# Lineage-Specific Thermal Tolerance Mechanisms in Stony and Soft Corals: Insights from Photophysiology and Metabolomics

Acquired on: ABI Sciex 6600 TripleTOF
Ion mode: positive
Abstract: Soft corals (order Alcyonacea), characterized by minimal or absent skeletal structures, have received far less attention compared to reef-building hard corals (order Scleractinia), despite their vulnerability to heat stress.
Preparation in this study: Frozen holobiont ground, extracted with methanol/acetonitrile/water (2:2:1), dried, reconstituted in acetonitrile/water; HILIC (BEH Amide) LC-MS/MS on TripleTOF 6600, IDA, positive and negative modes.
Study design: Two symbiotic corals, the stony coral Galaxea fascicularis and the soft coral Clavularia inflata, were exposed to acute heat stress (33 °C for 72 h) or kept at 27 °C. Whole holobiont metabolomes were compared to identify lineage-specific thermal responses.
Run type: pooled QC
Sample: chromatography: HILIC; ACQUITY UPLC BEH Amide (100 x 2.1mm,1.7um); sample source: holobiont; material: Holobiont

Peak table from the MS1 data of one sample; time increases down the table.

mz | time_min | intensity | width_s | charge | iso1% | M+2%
142.086 | 6.09 | 4.3e6 | 3 | - | - | -
198.149 | 6.09 | 4.0e6 | 6 | - | - | -
161.094 | 6.09 | 1.0e6 | 5 | - | - | -
104.107 | 6.10 | 1.4e7 | 6 | - | - | -
246.071 | 6.10 | 4.9e6 | 3 | - | - | -
206.139 | 6.10 | 3.3e6 | 3 | - | - | -
540.219 | 6.10 | 2.7e6 | 13 | - | - | -
286.064 | 6.10 | 2.6e6 | 2 | - | - | -
665.267 | 6.10 | 2.1e6 | 9 | - | - | -
328.074 | 6.10 | 2.1e6 | 3 | - | - | -
317.134 | 6.10 | 1.7e6 | 3 | - | - | -
172.133 | 6.10 | 1.3e6 | 5 | - | - | -
341.168 | 6.10 | 1.2e6 | 6 | - | - | -
191.093 | 6.10 | 1.0e6 | 8 | - | - | -
104.071 | 6.11 | 2.5e6 | 4 | - | - | -
86.060 | 6.11 | 1.8e6 | 13 | - | - | -
189.123 | 6.11 | 1.6e6 | 3 | - | - | -
237.146 | 6.11 | 1.6e6 | 4 | - | - | -
196.097 | 6.11 | 1.5e6 | 8 | - | - | -
132.077 | 6.12 | 2.3e6 | 7 | - | - | -
184.133 | 6.13 | 4.3e6 | 3 | - | - | -
214.105 | 6.13 | 2.3e6 | 5 | - | - | -
168.946 | 6.14 | 1.2e7 | 9 | - | - | -
182.079 | 6.14 | 6.7e6 | 8 | - | - | -
447.850 | 6.14 | 2.8e6 | 7 | - | - | -
128.946 | 6.14 | 1.1e6 | 3 | - | - | -
241.155 | 6.15 | 1.5e7 | 4 | 1 | 15 | -
144.985 | 6.15 | 1.4e7 | 3 | - | - | -
208.938 | 6.15 | 5.4e6 | 9 | - | - | -
636.793 | 6.15 | 3.8e6 | 7 | - | - | -
1188.596 | 6.15 | 2.6e6 | 7 | - | - | -
358.893 | 6.15 | 2.5e6 | 7 | - | - | -
235.921 | 6.15 | 1.9e6 | 7 | - | - | -
210.957 | 6.15 | 1.9e6 | 6 | - | - | -
1122.628 | 6.15 | 1.8e6 | 8 | - | - | -
910.721 | 6.15 | 1.7e6 | 7 | - | - | -
276.914 | 6.15 | 1.4e6 | 7 | - | - | -
252.928 | 6.15 | 1.3e6 | 8 | - | - | -
354.895 | 6.15 | 1.2e6 | 7 | - | - | -
488.843 | 6.15 | 1.1e6 | 7 | - | - | -
236.922 | 6.15 | 1.1e6 | 9 | - | - | -
398.886 | 6.15 | 1.1e6 | 7 | - | - | -
889.746 | 6.15 | 9.9e5 | 7 | - | - | -
976.667 | 6.17 | 1.1e7 | 7 | 1 | 13 | -
822.741 | 6.17 | 8.3e6 | 7 | - | - | -
1016.659 | 6.17 | 5.7e6 | 7 | - | - | -
932.703 | 6.17 | 5.2e6 | 6 | - | - | -
1082.632 | 6.17 | 5.0e6 | 7 | - | - | -
1049.647 | 6.17 | 3.9e6 | 6 | 1 | 19 | -
965.677 | 6.17 | 3.4e6 | 7 | - | - | -
77.969 | 6.17 | 3.3e6 | 7 | - | - | -
420.867 | 6.17 | 1.7e6 | 7 | - | - | -
1155.614 | 6.17 | 1.7e6 | 8 | - | - | -
342.886 | 6.17 | 1.6e6 | 7 | - | - | -
660.780 | 6.17 | 1.5e6 | 6 | - | - | -
148.993 | 6.17 | 1.4e6 | 5 | - | - | -
718.796 | 6.17 | 1.2e6 | 5 | - | - | -
400.903 | 6.17 | 1.2e6 | 7 | - | - | -
1030.151 | 6.17 | 1.1e6 | 7 | - | - | -
84.971 | 6.17 | 1.0e6 | 6 | - | - | -
318.900 | 6.17 | 1.0e6 | 7 | - | - | -
1100.667 | 6.17 | 9.7e5 | 7 | - | - | -
795.739 | 6.18 | 7.5e6 | 6 | 1 | 12 | -
848.720 | 6.18 | 7.2e6 | 6 | 1 | 16 | -
753.747 | 6.18 | 4.7e6 | 6 | - | - | -
815.749 | 6.18 | 3.9e6 | 5 | - | - | -
1018.659 | 6.18 | 3.5e6 | 7 | - | - | -
845.758 | 6.18 | 3.4e6 | 7 | - | - | -
700.768 | 6.18 | 3.3e6 | 6 | - | - | -
254.983 | 6.18 | 3.0e6 | 5 | - | - | -
804.762 | 6.18 | 2.5e6 | 7 | - | - | -
793.763 | 6.18 | 2.5e6 | 5 | - | - | -
911.704 | 6.18 | 2.5e6 | 3 | - | - | -
748.794 | 6.18 | 2.1e6 | 3 | - | - | -
899.727 | 6.18 | 2.1e6 | 6 | - | - | -
805.740 | 6.18 | 2.1e6 | 3 | - | - | -
818.223 | 6.18 | 2.0e6 | 6 | 2 | 63 | -
992.699 | 6.18 | 2.0e6 | 4 | 1 | 69 | 77
1005.691 | 6.18 | 1.8e6 | 4 | - | - | -
679.273 | 6.18 | 1.8e6 | 6 | 2 | 74 | -
844.724 | 6.18 | 1.8e6 | 6 | - | - | -
1034.712 | 6.18 | 1.7e6 | 5 | - | - | -
825.739 | 6.18 | 1.7e6 | 4 | - | - | -
872.893 | 6.18 | 1.7e6 | 3 | - | - | -
751.776 | 6.18 | 1.6e6 | 5 | - | - | -
647.783 | 6.18 | 1.5e6 | 7 | - | - | -
900.714 | 6.18 | 1.5e6 | 7 | - | - | -
1111.655 | 6.18 | 1.4e6 | 4 | - | - | -
742.968 | 6.18 | 1.4e6 | 4 | - | - | -
891.207 | 6.18 | 1.3e6 | 7 | - | - | -
732.256 | 6.18 | 1.3e6 | 6 | 2 | 86 | -
836.741 | 6.18 | 1.2e6 | 3 | - | - | -
997.169 | 6.18 | 1.1e6 | 4 | - | - | -
1140.679 | 6.18 | 9.8e5 | 4 | - | - | -
634.814 | 6.19 | 1.6e7 | 6 | 1 | 11 | 3
515.008 | 6.19 | 1.5e7 | 3 | 1 | 16 | -
620.972 | 6.19 | 1.5e7 | 3 | 1 | 15 | -
692.855 | 6.19 | 1.5e7 | 5 | 1 | 15 | -
678.771 | 6.19 | 1.4e7 | 6 | 1 | 9 | -
716.817 | 6.19 | 1.4e7 | 5 | 1 | 9 | -
740.778 | 6.19 | 1.4e7 | 5 | 1 | 11 | -
650.845 | 6.19 | 1.3e7 | 6 | 1 | 22 | -
711.757 | 6.19 | 1.3e7 | 6 | 1 | 13 | -
708.887 | 6.19 | 1.3e7 | 4 | 1 | 14 | -
726.936 | 6.19 | 1.2e7 | 3 | 1 | 12 | -
674.806 | 6.19 | 1.2e7 | 6 | 1 | 28 | 14
578.961 | 6.19 | 1.2e7 | 4 | 1 | 16 | -
817.721 | 6.19 | 1.0e7 | 5 | 1 | 12 | -
774.858 | 6.19 | 1.0e7 | 4 | 1 | 12 | -
750.897 | 6.19 | 1.0e7 | 4 | 1 | 17 | -
572.807 | 6.19 | 9.3e6 | 5 | - | - | -
837.724 | 6.19 | 9.2e6 | 6 | 1 | 13 | -
732.848 | 6.19 | 8.8e6 | 5 | 1 | 20 | -
731.753 | 6.19 | 8.7e6 | 6 | 1 | 12 | -
684.926 | 6.19 | 8.2e6 | 4 | 1 | 13 | -
784.737 | 6.19 | 7.7e6 | 6 | 1 | 15 | -
780.770 | 6.19 | 7.2e6 | 5 | 1 | 39 | 24
702.975 | 6.19 | 7.2e6 | 3 | - | - | -
822.783 | 6.19 | 6.9e6 | 5 | - | - | -
756.809 | 6.19 | 6.7e6 | 5 | 1 | 19 | -
859.711 | 6.19 | 6.5e6 | 5 | 1 | 13 | -
646.794 | 6.19 | 6.2e6 | 4 | - | - | -
790.890 | 6.19 | 5.9e6 | 3 | - | - | -
798.819 | 6.19 | 5.8e6 | 4 | - | - | -
856.861 | 6.19 | 5.5e6 | 3 | - | - | -
832.900 | 6.19 | 5.5e6 | 4 | 1 | 27 | -
808.939 | 6.19 | 5.3e6 | 3 | - | - | -
147.115 | 6.19 | 4.9e6 | 5 | - | - | -
728.797 | 6.19 | 4.8e6 | 3 | - | - | -
666.791 | 6.19 | 4.6e6 | 4 | 1 | 49 | -
499.828 | 6.19 | 4.6e6 | 4 | - | - | -
390.994 | 6.19 | 4.5e6 | 3 | - | - | -
806.729 | 6.19 | 4.4e6 | 7 | - | - | -
519.824 | 6.19 | 3.7e6 | 4 | - | - | -
886.732 | 6.19 | 3.7e6 | 5 | - | - | -
719.773 | 6.19 | 3.7e6 | 4 | - | - | -
752.758 | 6.19 | 3.6e6 | 4 | - | - | -
814.850 | 6.19 | 3.6e6 | 5 | - | - | -
846.743 | 6.19 | 3.5e6 | 5 | - | - | -
901.702 | 6.19 | 3.4e6 | 5 | - | - | -
597.011 | 6.19 | 3.4e6 | 3 | - | - | -
784.977 | 6.19 | 3.2e6 | 2 | - | - | -
766.929 | 6.19 | 3.1e6 | 3 | - | - | -
864.750 | 6.19 | 3.1e6 | 5 | - | - | -
606.295 | 6.19 | 3.1e6 | 5 | 2 | 71 | -
838.811 | 6.19 | 3.0e6 | 3 | - | - | -
687.796 | 6.19 | 3.0e6 | 3 | - | - | -
928.746 | 6.19 | 2.9e6 | 5 | - | - | -
760.774 | 6.19 | 2.9e6 | 3 | - | - | -
540.830 | 6.19 | 2.9e6 | 2 | - | - | -
660.964 | 6.19 | 2.8e6 | 4 | - | - | -
707.792 | 6.19 | 2.8e6 | 3 | - | - | -
862.772 | 6.19 | 2.7e6 | 4 | 1 | 62 | -
1058.672 | 6.19 | 2.7e6 | 4 | - | - | -
466.842 | 6.19 | 2.7e6 | 4 | - | - | -
626.290 | 6.19 | 2.6e6 | 5 | 2 | 51 | -
952.707 | 6.19 | 2.6e6 | 3 | - | - | -
472.997 | 6.19 | 2.6e6 | 4 | - | - | -
904.783 | 6.19 | 2.5e6 | 3 | - | - | -
581.831 | 6.19 | 2.5e6 | 3 | - | - | -
659.276 | 6.19 | 2.5e6 | 6 | - | - | -
858.722 | 6.19 | 2.3e6 | 4 | - | - | -
275.914 | 6.19 | 2.3e6 | 8 | - | - | -
930.726 | 6.19 | 2.3e6 | 5 | - | - | -
880.823 | 6.19 | 2.2e6 | 4 | - | - | -
964.686 | 6.19 | 2.1e6 | 4 | - | - | -
168.100 | 6.19 | 2.1e6 | 3 | - | - | -
796.241 | 6.19 | 2.1e6 | 5 | - | - | -
109.026 | 6.19 | 2.1e6 | 3 | - | - | -
794.749 | 6.19 | 2.0e6 | 4 | - | - | -
914.902 | 6.19 | 2.0e6 | 3 | - | - | -
938.864 | 6.19 | 2.0e6 | 3 | - | - | -
553.312 | 6.19 | 2.0e6 | 3 | - | - | -
941.721 | 6.19 | 2.0e6 | 5 | - | - | -
824.758 | 6.19 | 2.0e6 | 6 | - | - | -
773.757 | 6.19 | 1.9e6 | 6 | - | - | -
583.811 | 6.19 | 1.9e6 | 5 | - | - | -
769.799 | 6.19 | 1.9e6 | 3 | - | - | -
906.764 | 6.19 | 1.9e6 | 3 | - | - | -
953.698 | 6.19 | 1.9e6 | 3 | - | - | -
835.756 | 6.19 | 1.7e6 | 6 | - | - | -
785.240 | 6.19 | 1.7e6 | 6 | 2 | 66 | -
847.733 | 6.19 | 1.7e6 | 3 | - | - | -
573.308 | 6.19 | 1.6e6 | 4 | - | - | -
1036.691 | 6.19 | 1.5e6 | 5 | - | - | -
984.686 | 6.19 | 1.4e6 | 4 | 1 | 79 | -
1164.636 | 6.19 | 1.3e6 | 9 | - | - | -
1070.652 | 6.19 | 1.3e6 | 5 | 1 | 74 | -
560.826 | 6.19 | 1.3e6 | 3 | - | - | -
849.222 | 6.19 | 1.3e6 | 7 | 2 | 87 | -
754.249 | 6.19 | 1.3e6 | 5 | - | - | -
931.703 | 6.19 | 1.3e6 | 5 | - | - | -
868.730 | 6.19 | 1.3e6 | 7 | - | - | -
466.911 | 6.19 | 1.3e6 | 5 | - | - | -
896.854 | 6.19 | 1.3e6 | 5 | - | - | -
278.944 | 6.19 | 1.2e6 | 5 | - | - | -
878.719 | 6.19 | 1.1e6 | 5 | - | - | -
1006.681 | 6.19 | 1.1e6 | 4 | - | - | -
857.738 | 6.19 | 1.0e6 | 5 | - | - | -
1166.614 | 6.19 | 1.0e6 | 5 | - | - | -
890.704 | 6.20 | 5.8e6 | 6 | - | - | -
826.739 | 6.20 | 5.2e6 | 7 | - | - | -
943.688 | 6.20 | 5.1e6 | 7 | - | - | -
923.685 | 6.20 | 4.7e6 | 7 | - | - | -
742.756 | 6.20 | 4.1e6 | 7 | - | - | -
1029.650 | 6.20 | 3.8e6 | 7 | - | - | -
912.694 | 6.20 | 3.7e6 | 5 | - | - | -
720.776 | 6.20 | 3.4e6 | 7 | - | - | -
866.729 | 6.20 | 3.1e6 | 6 | - | - | -
541.819 | 6.20 | 2.9e6 | 5 | - | - | -
1102.629 | 6.20 | 2.8e6 | 7 | 1 | 22 | -
341.885 | 6.20 | 2.8e6 | 7 | - | - | -
996.668 | 6.20 | 2.4e6 | 7 | - | - | -
804.731 | 6.20 | 2.1e6 | 7 | - | - | -
838.224 | 6.20 | 2.1e6 | 6 | 2 | 58 | -
1135.614 | 6.20 | 2.1e6 | 7 | - | - | -
1007.668 | 6.20 | 2.0e6 | 6 | - | - | -
712.259 | 6.20 | 2.0e6 | 7 | 2 | 85 | -
921.712 | 6.20 | 2.0e6 | 7 | - | - | -
765.241 | 6.20 | 2.0e6 | 5 | - | - | -
689.775 | 6.20 | 1.7e6 | 6 | - | - | -
762.766 | 6.20 | 1.7e6 | 7 | - | - | -
73.197 | 6.20 | 1.7e6 | 7 | - | - | -
1017.667 | 6.20 | 1.6e6 | 6 | - | - | -
860.213 | 6.20 | 1.5e6 | 5 | 2 | 58 | -
908.745 | 6.20 | 1.4e6 | 5 | - | - | -
871.205 | 6.20 | 1.4e6 | 7 | - | - | -
530.829 | 6.20 | 1.3e6 | 7 | - | - | -
879.719 | 6.20 | 1.3e6 | 7 | - | - | -
1038.665 | 6.20 | 1.3e6 | 8 | - | - | -
888.712 | 6.20 | 1.2e6 | 6 | - | - | -
924.187 | 6.20 | 1.2e6 | 7 | - | - | -
1144.630 | 6.20 | 1.2e6 | 6 | - | - | -
1113.632 | 6.20 | 1.1e6 | 7 | - | - | -
802.779 | 6.20 | 1.0e6 | 5 | - | - | -
933.707 | 6.20 | 9.7e5 | 5 | - | - | -
314.903 | 6.21 | 3.9e6 | 8 | - | - | -
614.811 | 6.21 | 2.0e6 | 5 | - | - | -
448.850 | 6.21 | 1.5e6 | 8 | - | - | -
766.744 | 6.21 | 1.4e6 | 7 | - | - | -
944.190 | 6.21 | 1.2e6 | 7 | - | - | -
424.864 | 6.21 | 1.1e6 | 7 | - | - | -
1060.648 | 6.21 | 1.1e6 | 7 | - | - | -
128.948 | 6.22 | 2.7e6 | 8 | - | - | -
148.125 | 6.22 | 1.5e6 | 7 | - | - | -
262.981 | 6.23 | 1.9e6 | 20 | - | - | -
146.104 | 6.23 | 1.3e6 | 6 | - | - | -
107.073 | 6.23 | 1.0e6 | 5 | - | - | -
100.076 | 6.24 | 3.9e6 | 2 | - | - | -
347.145 | 6.25 | 1.3e7 | 3 | 1 | 14 | -
176.128 | 6.25 | 8.9e6 | 4 | 1 | 9 | -
274.126 | 6.25 | 3.8e6 | 3 | - | - | -
215.052 | 6.25 | 2.4e6 | 3 | - | - | -
104.107 | 6.26 | 1.1e7 | 4 | - | - | -
154.084 | 6.28 | 9.5e5 | 32 | - | - | -
232.168 | 6.29 | 7.3e6 | 5 | - | - | -
99.044 | 6.29 | 6.2e6 | 4 | - | - | -
71.013 | 6.29 | 1.4e6 | 4 | - | - | -
89.023 | 6.29 | 1.2e6 | 4 | - | - | -
114.091 | 6.30 | 4.7e6 | 12 | - | - | -
220.118 | 6.31 | 6.1e6 | 6 | - | - | -
701.263 | 6.31 | 1.3e6 | 5 | - | - | -
562.201 | 6.31 | 1.3e6 | 9 | - | - | -
238.129 | 6.32 | 9.5e6 | 6 | - | - | -
112.062 | 6.32 | 3.0e6 | 7 | - | - | -
80.050 | 6.32 | 1.5e6 | 9 | - | - | -
138.103 | 6.32 | 1.0e6 | 32 | - | - | -
162.112 | 6.33 | 1.3e7 | 23 | 1 | 9 | -
188.128 | 6.33 | 7.6e6 | 5 | 1 | 10 | -
101.060 | 6.33 | 4.7e6 | 3 | - | - | -
236.149 | 6.33 | 2.1e6 | 16 | - | - | -
192.108 | 6.33 | 1.2e6 | 34 | - | - | -
200.128 | 6.33 | 1.1e6 | 5 | - | - | -
104.107 | 6.34 | 1.4e7 | 3 | 1 | 7 | -
131.034 | 6.35 | 8.1e6 | 3 | - | - | -
204.134 | 6.35 | 5.7e6 | 15 | - | - | -
280.092 | 6.35 | 3.5e6 | 5 | - | - | -
177.066 | 6.35 | 1.4e6 | 79 | - | - | -
190.118 | 6.35 | 1.1e6 | 39 | - | - | -
163.079 | 6.36 | 5.7e6 | 20 | - | - | -
130.050 | 6.36 | 3.6e6 | 7 | - | - | -
171.076 | 6.36 | 3.3e6 | 38 | - | - | -
214.006 | 6.36 | 2.9e6 | 5 | - | - | -
286.151 | 6.36 | 2.1e6 | 3 | - | - | -
296.009 | 6.36 | 2.0e6 | 5 | - | - | -
146.165 | 6.36 | 1.4e6 | 28 | - | - | -
359.963 | 6.36 | 1.1e6 | 5 | - | - | -
319.970 | 6.36 | 9.9e5 | 4 | - | - | -
148.060 | 6.37 | 8.1e6 | 5 | 1 | 5 | -
261.108 | 6.37 | 5.5e6 | 5 | 1 | 13 | -
303.119 | 6.37 | 4.4e6 | 3 | - | - | -
110.071 | 6.37 | 4.2e6 | 13 | - | - | -
84.045 | 6.37 | 3.4e6 | 6 | - | - | -
239.026 | 6.37 | 2.5e6 | 12 | - | - | -
243.098 | 6.37 | 1.5e6 | 5 | - | - | -
147.077 | 6.37 | 1.2e6 | 14 | - | - | -
214.144 | 6.37 | 1.1e6 | 6 | - | - | -
102.055 | 6.37 | 9.8e5 | 9 | - | - | -
347.145 | 6.39 | 1.1e7 | 4 | 1 | 16 | -
126.078 | 6.39 | 9.4e6 | 12 | - | - | -
83.060 | 6.39 | 7.2e6 | 13 | - | - | -
175.071 | 6.39 | 3.7e6 | 5 | - | - | -
125.082 | 6.39 | 3.0e6 | 15 | - | - | -
190.108 | 6.39 | 2.8e6 | 9 | - | - | -
253.999 | 6.39 | 1.0e6 | 5 | - | - | -
112.062 | 6.40 | 4.3e6 | 10 | - | - | -
177.088 | 6.40 | 1.0e6 | 32 | - | - | -
262.128 | 6.41 | 7.4e6 | 3 | 1 | 11 | -
282.118 | 6.41 | 2.4e6 | 3 | - | - | -
187.072 | 6.41 | 2.0e6 | 5 | - | - | -
248.095 | 6.41 | 1.8e6 | 7 | - | - | -
100.051 | 6.42 | 4.3e6 | 6 | - | - | -
365.106 | 6.42 | 1.9e6 | 5 | - | - | -
276.144 | 6.43 | 1.0e7 | 3 | 1 | 16 | -
184.058 | 6.43 | 4.9e6 | 13 | - | - | -
198.053 | 6.43 | 1.1e6 | 26 | - | - | -
84.056 | 6.44 | 3.5e6 | 16 | - | - | -
329.057 | 6.44 | 1.7e6 | 20 | - | - | -
190.144 | 6.44 | 1.6e6 | 38 | - | - | -
177.114 | 6.44 | 9.8e5 | 124 | - | - | -
132.077 | 6.45 | 1.8e6 | 27 | - | - | -
246.117 | 6.45 | 1.8e6 | 25 | - | - | -
137.082 | 6.45 | 1.3e6 | 126 | - | - | -
298.090 | 6.45 | 1.1e6 | 6 | - | - | -
303.155 | 6.45 | 1.0e6 | 26 | - | - | -
118.086 | 6.46 | 7.8e6 | 159 | 1 | 7 | -
174.124 | 6.46 | 5.2e6 | 43 | - | - | -
182.079 | 6.46 | 5.0e6 | 13 | 1 | 8 | -
174.113 | 6.46 | 4.0e6 | 59 | - | - | -
158.118 | 6.46 | 3.3e6 | 50 | 1 | 9 | -
192.135 | 6.46 | 3.3e6 | 37 | - | - | -
423.137 | 6.46 | 3.1e6 | 3 | - | - | -
415.171 | 6.46 | 2.8e6 | 3 | - | - | -
383.145 | 6.46 | 2.0e6 | 3 | - | - | -
437.153 | 6.46 | 1.9e6 | 3 | - | - | -
136.087 | 6.46 | 1.7e6 | 127 | - | - | -
384.177 | 6.46 | 1.6e6 | 5 | - | - | -
205.120 | 6.46 | 1.6e6 | 3 | - | - | -
397.161 | 6.46 | 1.3e6 | 3 | - | - | -
439.111 | 6.46 | 1.1e6 | 3 | - | - | -
148.097 | 6.47 | 2.5e6 | 47 | - | - | -
203.052 | 6.48 | 1.3e6 | 6 | - | - | -
122.071 | 6.50 | 5.9e6 | 21 | - | - | -
516.975 | 6.50 | 1.3e6 | 23 | - | - | -
201.087 | 6.52 | 6.1e6 | 5 | 1 | 9 | -
112.062 | 6.52 | 4.5e6 | 3 | - | - | -
219.109 | 6.53 | 1.1e6 | 7 | - | - | -
270.156 | 6.54 | 2.2e6 | 7 | - | - | -
344.984 | 6.54 | 2.0e6 | 27 | - | - | -
347.145 | 6.55 | 4.7e6 | 3 | 1 | 17 | -
123.067 | 6.55 | 1.3e6 | 133 | - | - | -
204.134 | 6.56 | 4.1e6 | 31 | - | - | -
311.116 | 6.56 | 2.6e6 | 31 | 1 | 22 | -
411.010 | 6.56 | 1.5e6 | 21 | 1 | 21 | -
322.150 | 6.58 | 4.7e6 | 5 | 1 | 16 | -
261.145 | 6.59 | 8.5e6 | 3 | 1 | 10 | -
144.102 | 6.59 | 5.8e6 | 56 | - | - | -
160.106 | 6.59 | 1.3e6 | 52 | - | - | -
250.128 | 6.61 | 1.1e6 | 8 | - | - | -
273.145 | 6.62 | 3.7e6 | 3 | 1 | 11 | -
268.139 | 6.62 | 2.0e6 | 7 | - | - | -
666.271 | 6.62 | 1.3e6 | 5 | - | - | -
218.139 | 6.63 | 2.3e6 | 3 | - | - | -
204.123 | 6.65 | 9.8e6 | 3 | - | - | -
247.129 | 6.65 | 1.7e6 | 5 | - | - | -
158.093 | 6.66 | 4.4e6 | 11 | 1 | 6 | -
126.078 | 6.67 | 9.6e6 | 9 | - | - | -
112.062 | 6.67 | 4.5e6 | 8 | - | - | -
131.129 | 6.67 | 2.3e6 | 26 | - | - | -
91.050 | 6.67 | 1.7e6 | 26 | - | - | -
201.123 | 6.67 | 1.6e6 | 3 | - | - | -
247.004 | 6.68 | 3.0e6 | 35 | - | - | -
329.007 | 6.69 | 3.3e6 | 25 | 1 | 26 | -
483.061 | 6.69 | 1.1e6 | 5 | - | - | -
665.267 | 6.72 | 1.2e7 | 3 | 1 | 40 | -
540.219 | 6.72 | 8.1e6 | 3 | 1 | 29 | -
679.283 | 6.72 | 7.6e6 | 3 | 1 | 33 | -
554.235 | 6.72 | 4.3e6 | 3 | - | - | -
549.219 | 6.72 | 3.6e6 | 3 | - | - | -
415.171 | 6.72 | 3.0e6 | 3 | - | - | -
384.177 | 6.72 | 2.9e6 | 4 | - | - | -
383.145 | 6.72 | 2.4e6 | 9 | - | - | -
297.185 | 6.72 | 2.4e6 | 4 | - | - | -
397.161 | 6.72 | 2.3e6 | 5 | - | - | -
790.314 | 6.72 | 2.1e6 | 6 | - | - | -
423.138 | 6.72 | 2.0e6 | 4 | - | - | -
429.187 | 6.72 | 1.9e6 | 3 | - | - | -
160.088 | 6.72 | 1.8e6 | 48 | - | - | -
437.153 | 6.72 | 1.6e6 | 3 | - | - | -
508.193 | 6.72 | 1.6e6 | 3 | - | - | -
433.182 | 6.72 | 1.5e6 | 9 | - | - | -
522.209 | 6.72 | 1.4e6 | 5 | - | - | -
687.249 | 6.72 | 1.3e6 | 5 | - | - | -
112.062 | 6.74 | 4.9e6 | 9 | - | - | -
306.932 | 6.75 | 1.2e6 | 3 | - | - | -
164.921 | 6.76 | 4.0e6 | 5 | - | - | -
382.837 | 6.78 | 2.8e6 | 3 | - | - | -
82.065 | 6.78 | 2.4e6 | 50 | - | - | -
128.071 | 6.78 | 1.6e6 | 42 | - | - | -
347.145 | 6.78 | 1.3e6 | 9 | - | - | -
